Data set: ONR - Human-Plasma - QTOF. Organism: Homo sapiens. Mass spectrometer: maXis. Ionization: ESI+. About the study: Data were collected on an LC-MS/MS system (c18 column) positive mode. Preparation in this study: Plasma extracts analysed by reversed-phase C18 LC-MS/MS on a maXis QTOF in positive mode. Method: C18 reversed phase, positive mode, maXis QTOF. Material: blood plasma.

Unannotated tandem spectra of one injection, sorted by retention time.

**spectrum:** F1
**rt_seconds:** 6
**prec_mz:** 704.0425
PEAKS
588.7866 = 5;
644.0127 = 100;
645.0107 = 14

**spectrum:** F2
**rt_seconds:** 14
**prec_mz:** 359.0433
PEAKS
126.9744 = 6;
132.0029 = 23;
134.0184 = 4;
138.0524 = 5;
144.9861 = 3;
146.0184 = 13;
160.0342 = 6;
175.0452 = 6;
178.0084 = 6;
189.0600 = 6;
199.9909 = 38;
203.0772 = 4;
204.0238 = 29;
226.0057 = 7;
227.0114 = 2;
241.0164 = 3;
243.0319 = 8;
255.0332 = 22;
257.0486 = 15;
269.0482 = 100;
270.0528 = 9;
271.0625 = 5;
283.0292 = 5;
287.0598 = 6;
301.0385 = 39;
302.0411 = 3;
315.0524 = 7;
359.0430 = 67

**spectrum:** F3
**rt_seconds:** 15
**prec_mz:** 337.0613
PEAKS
120.0035 = 3;
132.0028 = 48;
134.0178 = 4;
138.0523 = 14;
146.0184 = 31;
160.0341 = 11;
164.0285 = 4;
164.9300 = 4;
175.0452 = 20;
178.0084 = 19;
182.0421 = 6;
189.0606 = 9;
190.0082 = 5;
203.0435 = 3;
203.0766 = 28;
204.0242 = 66;
205.0274 = 4;
217.0566 = 8;
221.0503 = 11;
221.0877 = 6;
233.0499 = 18;
235.0663 = 9;
247.0647 = 7;
261.0463 = 12;
279.0563 = 68;
280.0588 = 5;
293.0730 = 3;
337.0615 = 100

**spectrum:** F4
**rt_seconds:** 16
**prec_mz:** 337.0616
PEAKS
103.9847 = 4;
132.0028 = 46;
134.0186 = 5;
138.0521 = 17;
146.0190 = 46;
160.0350 = 9;
164.0302 = 6;
174.0160 = 3;
175.0445 = 23;
178.0088 = 29;
182.0424 = 5;
189.0599 = 6;
190.0090 = 5;
203.0401 = 4;
203.0766 = 33;
204.0242 = 71;
205.0278 = 3;
217.0547 = 8;
221.0492 = 14;
221.0880 = 5;
233.0505 = 20;
235.0661 = 9;
247.0653 = 9;
261.0441 = 14;
279.0565 = 69;
280.0595 = 5;
293.0730 = 3;
337.0616 = 100

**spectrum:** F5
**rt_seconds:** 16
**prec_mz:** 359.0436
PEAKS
126.9747 = 11;
132.0034 = 21;
138.0504 = 7;
144.9848 = 4;
146.0198 = 25;
160.0331 = 9;
175.0444 = 8;
189.0599 = 7;
191.0382 = 4;
199.9910 = 34;
201.0579 = 3;
204.0250 = 20;
226.0058 = 5;
243.0318 = 9;
255.0328 = 20;
257.0482 = 22;
261.0470 = 3;
269.0483 = 100;
270.0529 = 9;
271.0622 = 6;
281.0316 = 4;
283.0275 = 6;
287.0623 = 5;
301.0391 = 35;
302.0386 = 5;
315.0545 = 8;
339.0348 = 6;
359.0425 = 52

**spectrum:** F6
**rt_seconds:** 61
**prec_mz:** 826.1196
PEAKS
188.0705 = 33;
189.0750 = 6;
205.0956 = 11;
227.0782 = 2;
249.0619 = 3;
540.0096 = 3;
622.0297 = 100;
623.0298 = 13;
624.0340 = 2

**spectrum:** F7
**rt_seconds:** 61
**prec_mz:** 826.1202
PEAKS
146.0596 = 3;
188.0701 = 35;
189.0725 = 7;
205.0973 = 15;
206.1001 = 3;
249.0590 = 3;
622.0291 = 100;
623.0317 = 13;
624.0368 = 4;
747.0181 = 2

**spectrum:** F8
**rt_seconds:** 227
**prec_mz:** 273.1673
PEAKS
81.0698 = 5;
271.1514 = 14;
273.1671 = 100

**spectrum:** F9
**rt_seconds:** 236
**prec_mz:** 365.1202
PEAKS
176.8918 = 4;
218.1500 = 6;
277.0653 = 8;
331.1688 = 8;
365.1201 = 100

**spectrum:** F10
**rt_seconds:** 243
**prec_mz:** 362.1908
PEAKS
207.0514 = 23;
245.0716 = 28;
359.1797 = 24;
362.1960 = 100

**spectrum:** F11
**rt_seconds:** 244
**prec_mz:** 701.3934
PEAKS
365.0590 = 3;
644.0122 = 14;
701.3929 = 100

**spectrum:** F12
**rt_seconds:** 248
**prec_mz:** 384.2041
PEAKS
98.9740 = 11;
136.9212 = 10;
331.2180 = 10;
384.2057 = 100

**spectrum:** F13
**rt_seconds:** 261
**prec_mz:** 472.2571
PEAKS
133.0853 = 7;
205.0924 = 2;
233.0747 = 3;
251.0851 = 2;
469.2497 = 14;
469.7397 = 3;
472.2581 = 100

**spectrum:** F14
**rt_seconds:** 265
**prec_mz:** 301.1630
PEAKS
166.9450 = 5;
197.1106 = 4;
242.0870 = 4;
255.1553 = 50;
301.1611 = 100

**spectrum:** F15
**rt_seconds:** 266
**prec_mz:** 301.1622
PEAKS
197.1162 = 14;
213.0969 = 4;
241.0952 = 4;
255.1561 = 34;
301.1625 = 100

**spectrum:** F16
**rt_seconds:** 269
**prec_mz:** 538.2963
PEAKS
250.1757 = 4;
305.0688 = 4;
344.0138 = 3;
535.2919 = 4;
538.2953 = 100

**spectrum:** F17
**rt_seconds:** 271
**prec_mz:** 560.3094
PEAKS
133.0869 = 3;
387.2159 = 4;
557.3019 = 1;
558.3060 = 1;
560.3098 = 100

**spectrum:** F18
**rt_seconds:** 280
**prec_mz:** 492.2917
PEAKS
89.0621 = 4;
111.0436 = 4;
133.0839 = 6;
328.2258 = 4;
346.2378 = 13;
405.2100 = 4;
407.1788 = 4;
436.1731 = 5;
474.2910 = 6;
492.2957 = 100

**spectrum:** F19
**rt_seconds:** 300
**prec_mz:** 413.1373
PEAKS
125.0952 = 5;
133.1011 = 9;
142.9386 = 100;
144.9364 = 7;
146.1032 = 5;
158.9257 = 4;
159.1137 = 4;
160.9514 = 6;
197.1299 = 14;
198.1371 = 4;
213.1638 = 12;
214.1653 = 4;
253.1952 = 16;
254.1999 = 10;
271.2032 = 4

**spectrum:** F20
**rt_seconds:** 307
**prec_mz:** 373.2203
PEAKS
58.9634 = 5;
145.1020 = 4;
313.1995 = 10;
373.2203 = 100

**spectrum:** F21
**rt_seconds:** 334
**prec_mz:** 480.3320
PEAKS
300.1314 = 5;
316.2635 = 69;
317.2649 = 32;
334.2753 = 13;
335.2718 = 5;
480.3335 = 100

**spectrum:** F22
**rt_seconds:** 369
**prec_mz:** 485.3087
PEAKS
483.2931 = 11;
485.3073 = 100

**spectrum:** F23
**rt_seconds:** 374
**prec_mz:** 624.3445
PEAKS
255.2110 = 4;
393.9736 = 3;
415.9732 = 2;
455.9889 = 2;
475.9953 = 3;
477.9900 = 5;
540.0073 = 13;
558.0156 = 4;
622.0291 = 100

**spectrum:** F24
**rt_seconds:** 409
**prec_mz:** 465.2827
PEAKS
299.1381 = 22;
463.2637 = 57;
465.2833 = 100

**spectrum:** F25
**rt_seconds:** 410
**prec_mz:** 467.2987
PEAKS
95.0841 = 2;
465.2860 = 14;
467.2975 = 100

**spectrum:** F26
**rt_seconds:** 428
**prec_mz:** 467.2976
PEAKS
85.0277 = 4;
465.2813 = 10;
467.2982 = 100

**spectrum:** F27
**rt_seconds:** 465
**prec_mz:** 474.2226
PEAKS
140.0368 = 100

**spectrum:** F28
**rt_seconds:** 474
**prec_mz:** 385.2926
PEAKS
297.2773 = 8;
324.3279 = 15;
385.2941 = 100

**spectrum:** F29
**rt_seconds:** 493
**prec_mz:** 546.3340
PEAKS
123.0422 = 4;
209.0766 = 3;
254.8241 = 3;
263.0427 = 5;
319.1094 = 31;
320.1112 = 5;
337.1147 = 3;
374.3019 = 3;
375.1720 = 100;
376.1755 = 24;
377.1817 = 3;
393.1841 = 3;
431.2340 = 35;
432.2397 = 9;
433.2502 = 4;
453.2159 = 3;
487.2962 = 8;
488.2916 = 5;
509.2795 = 32

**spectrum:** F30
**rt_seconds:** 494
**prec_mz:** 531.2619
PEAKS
123.0414 = 2;
197.0793 = 2;
267.1203 = 1;
293.1389 = 1;
311.1512 = 2;
375.1766 = 3;
493.2686 = 1;
531.2614 = 100

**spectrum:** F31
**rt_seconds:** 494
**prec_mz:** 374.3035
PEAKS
80.9471 = 5;
120.0802 = 15;
374.3027 = 100

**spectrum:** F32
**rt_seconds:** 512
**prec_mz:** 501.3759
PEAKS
107.0852 = 5;
123.0383 = 4;
129.0534 = 4;
501.3753 = 100

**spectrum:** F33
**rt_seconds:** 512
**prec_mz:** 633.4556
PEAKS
343.2204 = 27;
345.2372 = 5;
633.4543 = 100

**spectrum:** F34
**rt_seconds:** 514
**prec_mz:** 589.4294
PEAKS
181.0788 = 4;
343.2186 = 3;
345.2338 = 4;
587.5511 = 13;
589.4282 = 100

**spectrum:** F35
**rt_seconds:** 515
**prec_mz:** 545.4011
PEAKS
80.9482 = 3;
196.8641 = 3;
543.3603 = 3;
545.4050 = 100

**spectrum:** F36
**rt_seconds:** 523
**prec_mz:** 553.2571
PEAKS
298.3473 = 4;
299.3514 = 3;
419.1838 = 3;
550.6284 = 100;
551.3556 = 2;
551.6330 = 46;
553.2546 = 51

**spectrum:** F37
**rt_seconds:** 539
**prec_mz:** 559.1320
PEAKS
181.0841 = 2;
224.0650 = 3;
225.0589 = 4;
267.9930 = 2;
281.0474 = 2;
284.1121 = 2;
300.0659 = 2;
301.0556 = 3;
355.0703 = 4;
356.0686 = 2;
357.0720 = 2;
559.1307 = 100

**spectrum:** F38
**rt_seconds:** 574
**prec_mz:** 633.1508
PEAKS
73.0467 = 2;
151.0411 = 1;
223.0624 = 5;
224.0603 = 4;
225.0577 = 3;
242.8465 = 2;
266.9987 = 2;
268.9985 = 2;
281.0514 = 2;
285.0114 = 4;
286.0099 = 2;
287.0124 = 3;
299.0795 = 4;
300.0646 = 2;
301.0600 = 3;
302.0599 = 3;
343.0125 = 2;
355.0726 = 5;
356.0714 = 5;
357.0680 = 13;
358.0684 = 3;
359.0671 = 2;
360.0375 = 2;
361.0224 = 2;
371.1003 = 2;
373.0979 = 2;
431.0845 = 2;
633.1509 = 100

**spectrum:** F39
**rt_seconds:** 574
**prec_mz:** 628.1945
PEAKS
149.0417 = 11;
167.0537 = 8;
223.0655 = 54;
224.0670 = 11;
225.0439 = 19;
226.0427 = 6;
266.9995 = 20;
268.9940 = 7;
281.0533 = 16;
282.0482 = 6;
285.0108 = 29;
286.0141 = 11;
287.0099 = 9;
297.0844 = 9;
299.0635 = 40;
300.0661 = 5;
301.0591 = 9;
303.0179 = 5;
341.0184 = 11;
355.0715 = 100;
356.0708 = 39;
357.0693 = 28;
359.0280 = 27;
360.0259 = 7;
371.1046 = 21;
372.1012 = 7;
429.0901 = 9;
430.0886 = 7

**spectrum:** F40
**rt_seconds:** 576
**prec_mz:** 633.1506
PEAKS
123.0413 = 4;
184.8898 = 4;
207.0302 = 3;
209.0764 = 4;
223.0618 = 4;
224.0632 = 5;
266.9937 = 3;
281.0540 = 3;
286.0106 = 3;
287.0121 = 3;
329.1558 = 5;
357.0670 = 7;
360.0291 = 3;
373.1040 = 3;
373.2380 = 3;
631.4279 = 7;
633.1525 = 100

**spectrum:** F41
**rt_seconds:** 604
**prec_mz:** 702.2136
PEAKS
147.0668 = 5;
149.0439 = 12;
167.0537 = 7;
207.0346 = 6;
223.0648 = 38;
224.0641 = 7;
225.0432 = 11;
266.9989 = 8;
281.0517 = 15;
285.0096 = 33;
286.0074 = 7;
297.0803 = 8;
299.0616 = 36;
300.0600 = 12;
341.0179 = 20;
342.0181 = 9;
355.0699 = 100;
356.0706 = 37;
357.0689 = 21;
359.0298 = 34;
360.0308 = 8;
361.0236 = 10;
371.1007 = 23;
372.1004 = 9;
429.0879 = 29;
430.0887 = 7;
431.0860 = 5;
445.1179 = 7

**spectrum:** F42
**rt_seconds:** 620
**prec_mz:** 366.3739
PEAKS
69.0703 = 66;
80.9476 = 100;
97.0655 = 71;
97.1014 = 59;
107.0895 = 61;
109.0646 = 52;
111.0783 = 59;
121.1011 = 89;
123.0442 = 74;
125.0929 = 56;
135.1172 = 61;
139.0728 = 48;
139.1131 = 49;
184.8910 = 98;
207.0948 = 49;
366.3701 = 54

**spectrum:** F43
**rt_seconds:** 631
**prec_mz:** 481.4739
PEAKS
80.9469 = 6;
123.0400 = 6;
139.0736 = 5;
165.0904 = 4;
197.0776 = 7;
198.1837 = 14;
209.0849 = 5;
225.2346 = 20;
226.2176 = 96;
227.2210 = 12;
235.1281 = 5;
237.1096 = 10;
243.2436 = 17;
277.1018 = 4;
281.2969 = 14;
282.2798 = 100;
283.2831 = 18;
299.3042 = 11;
310.3090 = 10;
481.4702 = 5

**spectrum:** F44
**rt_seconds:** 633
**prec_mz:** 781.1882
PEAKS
73.0458 = 2;
167.0581 = 2;
223.0638 = 6;
224.0657 = 2;
225.0639 = 2;
281.0515 = 4;
283.0504 = 2;
285.0122 = 4;
299.0657 = 5;
300.0606 = 2;
301.0584 = 4;
341.0205 = 2;
342.0195 = 1;
343.0138 = 2;
355.0707 = 8;
356.0685 = 8;
357.0665 = 11;
358.0595 = 1;
359.0311 = 3;
360.0278 = 4;
361.0277 = 4;
362.0228 = 1;
371.1003 = 4;
373.1041 = 1;
429.0872 = 1;
431.0875 = 1;
504.1066 = 1;
781.1879 = 100

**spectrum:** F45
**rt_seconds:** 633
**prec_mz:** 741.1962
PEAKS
147.0649 = 19;
149.0449 = 51;
167.0559 = 21;
168.0538 = 7;
221.0861 = 20;
225.0427 = 32;
239.0968 = 15;
281.0514 = 41;
282.0527 = 20;
283.0470 = 9;
285.0091 = 7;
299.0632 = 100;
300.0628 = 30;
326.9706 = 7;
341.0172 = 17;
342.0192 = 7;
343.0116 = 9;
344.9751 = 24;
355.0679 = 18;
357.0708 = 8;
359.0278 = 40;
360.0276 = 14;
361.0294 = 8;
415.0345 = 28;
416.0374 = 20;
417.0357 = 10;
569.2982 = 8;
681.4255 = 8

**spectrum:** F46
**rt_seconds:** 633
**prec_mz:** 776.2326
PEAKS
73.0479 = 11;
149.0433 = 11;
167.0564 = 8;
223.0653 = 34;
224.0659 = 8;
266.9982 = 14;
281.0510 = 24;
282.0549 = 8;
283.0512 = 8;
285.0092 = 26;
297.0858 = 9;
299.0646 = 53;
300.0618 = 11;
301.0582 = 8;
341.0150 = 16;
355.0693 = 100;
356.0709 = 39;
357.0678 = 22;
359.0300 = 31;
360.0307 = 17;
361.0245 = 9;
371.1026 = 34;
372.1018 = 17;
373.0955 = 8;
429.0906 = 31;
430.0933 = 15;
445.1151 = 10;
503.1063 = 8

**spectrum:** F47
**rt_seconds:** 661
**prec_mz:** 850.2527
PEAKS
167.0550 = 6;
223.0629 = 20;
224.0681 = 5;
225.0442 = 6;
266.9991 = 7;
281.0509 = 12;
282.0492 = 4;
285.0073 = 17;
286.0085 = 5;
297.0832 = 5;
299.0627 = 30;
300.0629 = 11;
301.0603 = 6;
341.0170 = 13;
355.0704 = 100;
356.0711 = 33;
357.0692 = 13;
359.0279 = 33;
360.0319 = 11;
371.1008 = 27;
372.1008 = 11;
415.0354 = 6;
429.0872 = 19;
430.0903 = 10;
431.0867 = 4;
445.1192 = 14;
446.1248 = 6;
447.1211 = 5

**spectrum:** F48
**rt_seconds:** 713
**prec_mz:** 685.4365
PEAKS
685.4366 = 100

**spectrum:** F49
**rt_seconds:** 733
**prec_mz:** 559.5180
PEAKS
90.9769 = 3;
107.9649 = 2;
123.0422 = 3;
132.9884 = 3;
137.0562 = 4;
138.0644 = 3;
169.0845 = 2;
175.0336 = 2;
179.0677 = 2;
181.0838 = 4;
195.0995 = 4;
196.1037 = 2;
197.0781 = 5;
207.0952 = 2;
209.0812 = 4;
211.0955 = 3;
237.1082 = 5;
239.1263 = 2;
255.1156 = 2;
265.1044 = 2;
267.1230 = 2;
271.1123 = 2;
295.1511 = 3;
313.1246 = 2;
391.1249 = 2;
557.2878 = 2;
557.4391 = 5;
559.5172 = 100

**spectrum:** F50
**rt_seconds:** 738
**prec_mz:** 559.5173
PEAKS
123.0402 = 9;
137.0581 = 7;
163.0001 = 2;
179.1068 = 3;
181.0501 = 3;
181.0856 = 7;
189.0486 = 3;
193.0862 = 2;
195.0976 = 3;
196.1026 = 3;
197.0805 = 6;
205.0803 = 3;
209.0771 = 4;
211.0947 = 3;
221.1165 = 2;
223.0922 = 3;
231.0591 = 3;
235.1287 = 3;
237.1087 = 8;
255.1174 = 3;
295.1514 = 4;
321.1407 = 2;
329.1599 = 2;
353.1782 = 3;
367.1706 = 2;
383.2080 = 2;
557.4203 = 3;
559.5194 = 100

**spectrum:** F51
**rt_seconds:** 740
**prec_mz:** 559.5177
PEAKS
104.9967 = 3;
107.9643 = 5;
123.0419 = 16;
132.9910 = 3;
137.0567 = 4;
147.0040 = 4;
153.0470 = 4;
175.0357 = 3;
175.9556 = 3;
179.0683 = 4;
181.0791 = 5;
195.1001 = 4;
197.0776 = 7;
209.0810 = 8;
221.1140 = 3;
223.0946 = 4;
235.1308 = 6;
237.1104 = 3;
255.1208 = 5;
267.1186 = 4;
283.1151 = 4;
309.1706 = 4;
322.1344 = 3;
369.1871 = 3;
557.4021 = 4;
557.4916 = 3;
559.5169 = 100
